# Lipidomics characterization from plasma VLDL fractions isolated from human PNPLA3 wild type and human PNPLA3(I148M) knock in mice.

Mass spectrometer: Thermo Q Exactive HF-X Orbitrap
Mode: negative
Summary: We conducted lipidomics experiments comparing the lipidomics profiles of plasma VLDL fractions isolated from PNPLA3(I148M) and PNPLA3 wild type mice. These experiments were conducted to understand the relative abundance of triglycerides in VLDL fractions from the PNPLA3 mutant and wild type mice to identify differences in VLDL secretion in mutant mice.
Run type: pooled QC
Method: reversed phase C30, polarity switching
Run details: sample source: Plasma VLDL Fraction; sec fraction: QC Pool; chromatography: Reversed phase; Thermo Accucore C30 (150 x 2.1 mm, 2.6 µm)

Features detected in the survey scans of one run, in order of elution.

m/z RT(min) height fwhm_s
565.5570 18.10 1.2e5 9
541.4830 18.10 7.6e4 8
225.8969 18.10 6.3e4 11
709.6473 18.11 1.2e5 20
772.9584 18.11 1.1e5 20
743.5954 18.11 1.1e5 12
238.9318 18.11 7.7e4 13
375.1640 18.11 6.9e4 11
209.9264 18.11 6.8e4 17
288.9362 18.11 6.3e4 8
427.9712 18.13 2.0e5 9
554.8735 18.13 1.6e5 12
202.9178 18.13 1.3e5 131
230.0975 18.13 1.2e5 22
472.9356 18.13 1.2e5 8
207.9309 18.13 1.2e5 20
249.2143 18.13 1.1e5 27
500.9065 18.13 1.0e5 7
304.9143 18.13 8.5e4 11
239.9027 18.13 8.4e4 7
238.0077 18.13 8.3e4 14
221.1542 18.13 8.2e4 16
525.4901 18.13 8.1e4 14
590.8307 18.13 7.1e4 5
208.0494 18.13 6.2e4 5
495.4788 18.14 2.6e5 12
516.9187 18.14 2.2e5 9
248.9366 18.14 1.8e5 21
506.8967 18.14 1.7e5 8
250.9806 18.14 1.7e5 9
550.8802 18.14 1.6e5 9
248.7292 18.14 1.3e5 20
540.8581 18.14 1.2e5 12
411.3849 18.14 1.1e5 9
273.1205 18.14 9.8e4 14
428.9634 18.14 9.8e4 7
586.8375 18.14 8.1e4 10
454.4354 18.14 7.4e4 9
522.9102 18.14 7.2e4 12
556.8708 18.14 6.5e4 11
504.9003 18.16 2.7e5 10
502.9033 18.16 2.5e5 9
518.9160 18.16 2.3e5 8
741.6528 18.16 1.6e5 7
249.0098 18.16 1.5e5 9
262.0749 18.16 1.4e5 3
713.6211 18.16 1.3e5 16
458.8950 18.16 1.3e5 5
455.1516 18.16 1.2e5 38
583.5298 18.16 1.1e5 15
371.9015 18.16 1.0e5 34
208.0725 18.16 1.0e5 20
492.8565 18.16 9.9e4 8
294.1793 18.16 9.5e4 7
313.0468 18.16 9.3e4 11
396.8914 18.16 9.1e4 12
236.1056 18.16 9.0e4 7
227.1151 18.16 8.3e4 5
371.1688 18.16 8.0e4 9
513.4516 18.16 7.7e4 9
425.4003 18.16 7.4e4 24
497.4585 18.16 7.2e4 4
313.1635 18.16 6.3e4 8
539.5049 18.17 1.8e5 7
224.8900 18.17 1.4e5 34
456.8979 18.17 1.0e5 7
482.4665 18.17 9.1e4 11
485.1616 18.17 7.3e4 8
455.4113 18.17 7.0e4 14
588.8354 18.17 7.0e4 11
241.0946 18.17 6.9e4 13
257.1253 18.17 6.3e4 6
798.6067 18.19 1.2e5 8
262.9895 18.19 1.2e5 61
266.9102 18.19 1.2e5 39
556.5007 18.19 8.4e4 10
543.0274 18.19 7.9e4 12
510.4971 18.19 6.5e4 11
278.1109 18.20 1.1e5 40
414.1246 18.20 8.7e4 56
652.8282 18.20 7.6e4 7
535.9353 18.20 6.9e4 7
734.5922 18.22 1.3e5 3
369.1029 18.22 1.1e5 35
264.0948 18.22 7.4e4 5
404.9287 18.22 7.2e4 7
428.1013 18.23 6.9e4 16
538.9263 18.24 9.0e4 44
838.9482 18.28 1.1e5 18
367.9066 18.28 8.2e4 14
582.8817 18.28 7.0e4 12
654.8253 18.30 1.1e5 26
793.6299 18.30 6.8e4 14
315.1420 18.30 6.4e4 7
758.9423 18.32 6.7e4 6
250.1590 18.35 1.1e5 66
756.9449 18.35 9.0e4 9
346.9971 18.35 7.8e4 23
253.0891 18.35 6.6e4 9
610.8428 18.35 6.5e4 8
386.1298 18.36 8.9e4 26
219.0983 18.38 8.8e4 30
292.0901 18.38 6.3e4 8
535.9353 18.38 6.3e4 6
313.0785 18.39 1.6e5 5
856.6886 18.39 1.5e5 5
224.8937 18.39 1.3e5 16
239.0595 18.41 1.9e5 7
223.0285 18.41 1.0e5 9
457.1665 18.41 8.5e4 11
238.0079 18.41 8.3e4 17
231.0484 18.41 6.7e4 29
266.9104 18.42 8.3e4 27
690.9550 18.44 8.5e4 10
496.4822 18.44 7.7e4 7
927.6800 18.44 6.8e4 9
371.9015 18.45 1.0e5 57
414.1245 18.48 9.5e4 17
331.1128 18.48 7.7e4 7
1079.8583 18.50 1.4e5 9
1001.8420 18.50 1.1e5 6
1029.8694 18.51 8.5e4 10
991.9018 18.52 1.3e5 7
427.1562 18.52 9.1e4 16
400.1087 18.52 6.6e4 16
736.5853 18.54 7.4e4 15
208.0493 18.54 7.0e4 12
502.9032 18.55 2.6e5 9
482.9574 18.55 1.3e5 10
524.5126 18.55 9.4e4 14
472.9361 18.55 8.7e4 12
344.0909 18.55 8.3e4 7
455.4115 18.55 7.4e4 12
365.1348 18.55 6.8e4 8
518.9159 18.57 2.7e5 10
468.9419 18.57 1.8e5 11
224.8899 18.57 1.4e5 27
208.0725 18.57 1.1e5 24
257.1254 18.57 1.1e5 7
586.8381 18.57 1.0e5 10
551.5414 18.57 1.0e5 24
247.7959 18.57 9.9e4 44
273.1205 18.57 9.3e4 22
294.1792 18.57 8.9e4 7
579.5726 18.57 8.1e4 9
247.0941 18.57 7.9e4 8
238.9318 18.57 7.7e4 25
456.8977 18.57 7.3e4 10
304.1265 18.57 7.0e4 12
552.8772 18.58 1.9e5 8
713.6216 18.58 1.4e5 10
510.4975 18.58 1.2e5 19
565.5571 18.58 1.2e5 15
556.5011 18.58 1.1e5 26
514.9212 18.58 9.7e4 32
236.1056 18.58 9.5e4 5
743.5955 18.58 8.0e4 14
852.9652 18.58 7.4e4 6
593.5886 18.58 7.1e4 10
227.1151 18.58 6.3e4 10
495.4789 18.60 2.8e5 9
499.4360 18.60 2.1e5 15
538.8609 18.60 1.7e5 11
253.0890 18.60 1.2e5 14
248.7299 18.60 1.1e5 14
731.6223 18.60 1.1e5 34
362.8759 18.60 9.9e4 68
482.4662 18.60 9.0e4 9
375.1638 18.60 8.4e4 22
457.1669 18.60 8.2e4 12
763.6044 18.60 7.9e4 7
492.8557 18.60 7.7e4 9
213.0991 18.60 7.4e4 5
411.3851 18.60 7.4e4 19
485.4202 18.60 6.8e4 10
710.6507 18.60 6.4e4 6
506.8967 18.61 1.9e5 11
278.1109 18.61 1.3e5 22
772.9582 18.61 1.0e5 11
458.8946 18.61 1.0e5 14
292.0904 18.61 9.8e4 11
372.1270 18.61 9.6e4 20
300.0816 18.61 8.1e4 39
209.9263 18.61 6.9e4 4
543.0276 18.63 1.6e5 5
511.4737 18.63 1.1e5 16
508.8940 18.63 8.9e4 14
793.6295 18.63 8.7e4 18
276.1038 18.63 7.5e4 13
611.5614 18.63 7.3e4 22
513.4512 18.63 6.7e4 15
595.5681 18.63 6.7e4 17
331.1126 18.63 6.5e4 13
397.3688 18.64 7.1e4 13
288.9366 18.64 6.8e4 6
690.9550 18.65 9.6e4 16
239.0594 18.67 1.8e5 8
680.6204 18.67 1.4e5 5
604.8513 18.67 1.3e5 46
285.9092 18.67 8.1e4 47
313.0786 18.69 8.8e4 10
223.0286 18.69 7.8e4 12
610.8425 18.70 7.1e4 17
243.0604 18.72 1.0e5 30
399.9600 18.72 8.6e4 4
656.8859 18.72 7.5e4 11
248.8301 18.73 1.2e5 63
248.9372 18.74 2.2e5 19
219.0983 18.74 7.0e4 6
640.8100 18.74 6.9e4 11
356.9010 18.77 9.8e4 4
225.8969 18.77 9.2e4 27
654.8261 18.77 8.6e4 13
624.8601 18.79 9.5e4 14
656.8230 18.79 7.5e4 18
348.8699 18.80 2.7e5 5
296.9819 18.80 1.4e5 16
498.7849 18.80 1.3e5 4
229.1080 18.80 7.9e4 11
582.9086 18.80 7.4e4 14
239.9027 18.80 7.0e4 19
314.1088 18.80 6.3e4 8
413.0906 18.83 9.1e4 35
385.9392 18.83 6.5e4 19
231.0480 18.85 1.0e5 15
264.9343 18.85 1.0e5 17
248.9492 18.86 1.9e5 21
756.9449 18.86 1.1e5 18
317.9655 18.86 9.4e4 56
367.9074 18.86 8.3e4 5
582.8820 18.86 6.8e4 17
838.9480 18.88 1.2e5 16
386.1295 18.88 7.0e4 12
427.1562 18.89 8.5e4 17
472.9358 18.91 9.5e4 16
239.0595 18.92 2.0e5 8
224.8897 18.92 1.5e5 12
428.9637 18.92 1.1e5 10
294.1793 18.92 1.1e5 22
219.0983 18.92 9.2e4 21
247.7958 18.92 8.5e4 18
223.0285 18.92 8.0e4 4
524.5134 18.92 7.0e4 14
276.1036 18.92 6.6e4 8
552.8770 18.94 2.1e5 8
484.9548 18.94 1.4e5 11
313.0786 18.94 1.2e5 8
236.1055 18.94 1.2e5 7
371.1685 18.94 1.1e5 25
456.8979 18.94 9.0e4 7
341.1583 18.94 7.1e4 10
282.0872 18.94 6.8e4 5
470.9389 18.95 1.7e5 8
200.9190 18.95 1.4e5 113
709.6469 18.95 1.3e5 11
536.8640 18.95 1.2e5 12
852.9636 18.95 1.1e5 6
315.1426 18.95 9.2e4 7
253.0891 18.95 8.9e4 10
257.1255 18.95 8.2e4 15
244.1066 18.95 7.8e4 56
502.9033 18.97 2.6e5 8
516.9188 18.97 2.3e5 10
518.9157 18.97 2.1e5 10
510.4974 18.97 1.4e5 8
425.4004 18.97 1.3e5 10
458.8943 18.97 1.1e5 10
553.5216 18.97 1.0e5 11
611.5611 18.97 9.5e4 8
736.5861 18.97 9.4e4 27
208.0493 18.97 8.5e4 15
538.5290 18.97 8.2e4 11
262.1235 18.97 7.7e4 8
508.8944 18.97 7.0e4 6
541.4830 18.97 6.9e4 6
310.9311 18.98 2.7e5 290
247.0940 18.98 1.1e5 7
762.6021 18.98 1.0e5 24
743.5958 18.98 9.6e4 13
292.0901 18.98 9.4e4 24
297.1532 18.98 8.1e4 8
285.9673 18.98 7.5e4 24
278.1108 19.00 1.2e5 10
372.1270 19.00 1.0e5 8
375.1638 19.00 1.0e5 11
719.5866 19.01 9.7e4 12
455.4113 19.01 8.7e4 8
500.9064 19.01 8.6e4 39
313.0465 19.03 8.2e4 14
656.8853 19.03 7.7e4 5
654.8251 19.03 7.1e4 12
249.1165 19.04 8.1e4 8
482.4659 19.05 6.5e4 21
838.9480 19.07 1.3e5 11
513.4515 19.07 8.7e4 30
374.9066 19.07 7.5e4 5
840.9454 19.10 8.4e4 9
346.8723 19.11 2.7e5 4
348.8698 19.11 2.1e5 4
466.9440 19.11 6.2e4 5
296.9818 19.14 1.1e5 10
756.9450 19.14 1.1e5 11
243.0603 19.14 8.4e4 11
384.9486 19.16 1.5e5 111
538.9263 19.16 1.2e5 25
230.0413 19.16 9.0e4 36
582.9092 19.16 7.0e4 7
568.8925 19.20 1.1e5 81
264.9344 19.20 8.9e4 7
579.5732 19.22 8.9e4 14
207.9309 19.22 8.0e4 13
307.1091 19.22 8.0e4 4
248.9492 19.23 2.3e5 19
224.8898 19.23 1.5e5 15
238.0079 19.23 9.4e4 5
428.9635 19.23 8.4e4 11
292.0903 19.25 1.5e5 10
731.6231 19.25 7.9e4 10
509.4943 19.26 2.7e5 13
726.6451 19.26 2.0e5 51
470.9389 19.26 1.8e5 13
595.5677 19.26 1.1e5 13
208.0493 19.26 8.1e4 19
257.1255 19.26 8.1e4 11
213.0990 19.26 7.8e4 9
737.5818 19.26 7.3e4 9
236.1056 19.26 6.8e4 12
511.4736 19.28 1.2e5 21
425.4003 19.28 1.2e5 14
719.5873 19.28 1.1e5 11
397.3688 19.28 9.8e4 15
472.9359 19.28 9.3e4 14
639.5926 19.28 8.5e4 10
458.8946 19.28 8.4e4 5
323.0363 19.28 7.9e4 7
522.9107 19.28 7.6e4 6
485.4210 19.28 6.9e4 6
290.1193 19.29 1.5e5 65
232.9318 19.29 1.3e5 15
524.5133 19.29 9.8e4 17
743.5954 19.29 9.2e4 12
262.9895 19.29 8.9e4 21
514.9210 19.29 8.5e4 14
607.6048 19.29 7.5e4 9
567.5363 19.31 1.4e5 12
656.8855 19.31 9.6e4 22
852.9642 19.31 9.5e4 6
541.4830 19.31 8.9e4 6
346.9974 19.31 7.8e4 10
506.8709 19.31 7.4e4 7
315.1422 19.31 7.1e4 5
294.9536 19.32 1.5e5 166
455.4113 19.32 1.0e5 11
399.9600 19.32 9.8e4 41
294.1793 19.32 9.1e4 14
276.1038 19.32 7.6e4 19
457.1669 19.32 7.5e4 7
1012.8751 19.32 7.4e4 10
343.1739 19.32 7.3e4 11
303.1317 19.32 7.1e4 5
249.0096 19.34 1.8e5 12
455.1516 19.34 1.2e5 41
203.0205 19.34 1.1e5 16
414.1248 19.34 1.1e5 28
248.8269 19.34 1.0e5 5
500.4388 19.34 7.9e4 13
621.6195 19.34 7.8e4 9
358.0867 19.35 8.5e4 15
239.0594 19.37 9.6e4 7
207.9309 19.37 6.8e4 5
400.1086 19.37 6.3e4 7
838.9478 19.38 1.2e5 10
208.0725 19.40 8.4e4 6
618.8675 19.41 1.1e5 14
362.9414 19.41 1.0e5 22
219.0983 19.41 1.0e5 17
439.8890 19.41 7.9e4 31
248.7297 19.43 1.2e5 35
296.9819 19.43 8.4e4 9
604.8511 19.44 9.9e4 30
224.8893 19.46 1.2e5 5
384.0834 19.46 1.1e5 14
656.8227 19.46 6.6e4 10
227.0282 19.47 1.2e5 35
568.8923 19.47 1.1e5 13
428.1023 19.47 6.5e4 7
574.8843 19.49 1.2e5 14
538.5300 19.49 7.6e4 7
793.6304 19.50 7.0e4 6
552.9427 19.50 6.6e4 8
262.1236 19.52 8.7e4 13
514.8937 19.53 1.3e5 15
524.5135 19.53 9.3e4 12
286.1161 19.55 1.1e5 11
510.4978 19.55 1.1e5 13
212.9877 19.55 9.0e4 10
737.5833 19.55 8.8e4 5
500.9064 19.55 8.3e4 13
607.6037 19.55 7.8e4 5
542.8544 19.55 7.5e4 7
